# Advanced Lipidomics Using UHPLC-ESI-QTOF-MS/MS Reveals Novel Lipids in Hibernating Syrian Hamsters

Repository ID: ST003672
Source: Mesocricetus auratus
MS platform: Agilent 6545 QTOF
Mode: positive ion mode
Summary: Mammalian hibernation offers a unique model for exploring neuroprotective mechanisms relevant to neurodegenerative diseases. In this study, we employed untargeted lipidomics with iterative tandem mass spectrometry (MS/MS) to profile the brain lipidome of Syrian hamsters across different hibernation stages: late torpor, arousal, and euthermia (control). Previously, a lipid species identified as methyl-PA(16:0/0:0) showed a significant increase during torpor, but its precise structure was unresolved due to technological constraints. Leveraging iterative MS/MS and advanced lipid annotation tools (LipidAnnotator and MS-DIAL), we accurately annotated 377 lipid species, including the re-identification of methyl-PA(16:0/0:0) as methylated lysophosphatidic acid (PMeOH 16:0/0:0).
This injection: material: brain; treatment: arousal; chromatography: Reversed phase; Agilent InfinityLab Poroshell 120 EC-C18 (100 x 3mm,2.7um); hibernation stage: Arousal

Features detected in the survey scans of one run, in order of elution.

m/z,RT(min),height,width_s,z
888.547,8.01,9.5e2,8,-
1480.035,8.01,7.9e2,7,1
805.617,8.01,7.9e2,7,-
728.587,8.01,7.8e2,41,-
882.483,8.01,7.4e2,6,-
824.480,8.01,7.3e2,7,1
433.284,8.01,5.9e2,114,-
738.504,8.03,2.7e3,10,1
706.537,8.03,2.4e3,9,1
866.489,8.03,2.2e3,8,1
577.519,8.03,1.2e3,10,1
892.483,8.03,7.7e2,10,-
869.464,8.03,7.7e2,9,-
936.643,8.03,7.6e2,7,1
916.653,8.03,7.3e2,7,-
878.638,8.03,7.1e2,10,1
778.476,8.03,6.8e2,9,-
711.495,8.03,6.6e2,8,-
599.501,8.03,6.0e2,9,-
273.185,8.03,5.7e2,38,-
972.434,8.04,1.4e3,10,1
734.613,8.04,5.2e2,5,-
1054.436,8.04,5.0e2,8,-
820.585,8.06,3.0e3,9,1
427.388,8.06,7.3e2,161,-
132.102,8.06,6.3e2,19,-
149.100,8.06,5.4e2,46,-
739.571,8.06,5.1e2,9,-
724.570,8.06,4.9e2,7,-
717.590,8.08,3.1e3,9,1
154.141,8.09,5.3e2,33,-
798.645,8.11,9.2e2,9,1
210.196,8.11,5.9e2,53,-
756.634,8.13,2.4e3,7,1
845.493,8.13,8.4e2,17,-
780.630,8.13,7.2e2,11,-
169.133,8.13,6.3e2,79,-
880.554,8.14,5.3e2,9,-
521.337,8.14,5.1e2,38,-
228.985,8.14,5.0e2,6,-
738.623,8.14,4.9e2,6,-
449.337,8.16,2.4e3,118,-
824.660,8.16,1.2e3,9,1
806.649,8.16,1.2e3,8,1
779.612,8.16,1.0e3,11,-
782.649,8.18,1.4e3,9,1
846.643,8.18,7.9e2,10,1
389.397,8.18,6.5e2,92,-
334.223,8.18,6.0e2,25,-
823.511,8.19,2.4e3,17,1
846.497,8.19,4.9e2,17,-
948.581,8.19,4.9e2,6,-
778.610,8.21,1.8e3,12,-
773.580,8.21,1.1e3,8,-
741.598,8.21,6.4e2,13,-
788.608,8.21,5.2e2,12,-
228.195,8.21,5.1e2,27,-
998.449,8.23,2.0e3,11,1
852.490,8.23,1.6e3,11,1
918.499,8.23,9.4e2,11,1
1532.066,8.23,8.6e2,7,1
804.492,8.23,8.1e2,8,1
686.554,8.23,6.4e2,47,-
571.429,8.23,6.1e2,67,-
848.626,8.23,6.0e2,8,-
458.325,8.23,5.9e2,11,-
868.461,8.23,5.3e2,10,-
238.143,8.23,4.8e2,18,-
790.572,8.24,3.1e3,10,1
892.504,8.24,2.7e3,11,1
816.554,8.24,1.3e3,15,-
850.494,8.24,1.0e3,10,1
895.480,8.24,9.1e2,10,1
143.125,8.24,8.9e2,141,-
908.490,8.24,6.9e2,10,1
400.292,8.24,6.5e2,93,-
1080.451,8.24,6.5e2,10,1
736.527,8.24,6.4e2,7,-
152.143,8.24,5.7e2,108,-
990.502,8.24,5.3e2,12,-
383.329,8.26,5.3e2,39,-
339.289,8.26,4.9e2,11,-
694.619,8.28,8.3e2,29,-
731.606,8.28,7.8e2,16,-
756.553,8.28,6.5e2,6,-
784.507,8.28,5.5e2,17,-
190.126,8.28,5.3e2,118,-
725.518,8.29,8.1e2,10,-
760.629,8.29,6.1e2,10,-
382.281,8.29,4.9e2,61,-
171.156,8.31,7.9e2,106,-
820.585,8.33,4.1e3,10,1
778.539,8.33,1.2e3,9,1
268.998,8.33,6.8e2,54,-
122.055,8.33,6.4e2,24,-
838.711,8.33,5.4e2,22,1
252.159,8.33,5.4e2,62,-
381.340,8.33,5.0e2,32,-
608.572,8.34,1.3e3,9,1
163.968,8.34,8.2e2,100,-
